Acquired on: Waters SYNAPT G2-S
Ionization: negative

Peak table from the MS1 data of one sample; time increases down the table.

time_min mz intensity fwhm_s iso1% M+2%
5.71 377.181 4.0e3 15 - -
5.71 449.202 3.5e3 37 - -
5.71 401.144 1.7e3 25 25 -
5.71 399.163 1.5e3 12 - -
5.71 155.108 1.4e3 25 - -
5.71 471.185 1.2e3 37 - -
5.77 413.163 8.4e3 20 - -
5.77 163.076 5.5e3 12 - -
5.77 400.143 3.0e3 7 - -
5.83 347.171 1.6e5 20 14 -
5.83 415.158 2.0e4 15 - -
5.91 383.170 4.7e3 20 - -
5.91 243.123 1.8e3 20 - -
5.91 435.222 1.2e3 28 - -
5.97 411.202 3.5e4 17 23 -
5.97 201.019 2.2e4 17 - -
5.97 199.098 2.1e4 28 - -
5.97 385.186 1.1e4 25 - -
5.97 479.190 5.0e3 20 - -
5.97 477.234 4.8e3 25 - -
5.97 517.206 2.8e3 12 - -
5.97 538.237 2.1e3 24 - -
5.97 403.160 1.6e3 33 - -
6.05 541.265 8.7e4 24 26 -
6.05 445.207 2.5e4 17 23 -
6.05 439.160 1.3e4 13 20 -
6.05 495.223 1.1e4 17 - -
6.05 609.252 9.2e3 24 - -
6.05 183.103 5.8e3 21 - -
6.05 317.124 4.8e3 45 - -
6.05 513.195 4.5e3 28 - -
6.05 443.192 4.3e3 20 23 -
6.05 547.181 3.3e3 25 - -
6.05 385.111 2.6e3 17 - -
6.05 677.239 2.3e3 24 - -
6.05 381.138 2.3e3 17 - -
6.05 361.151 2.2e3 42 - -
6.05 449.142 1.6e3 40 - -
6.05 269.176 1.5e3 20 - -
6.05 409.148 1.3e3 21 - -
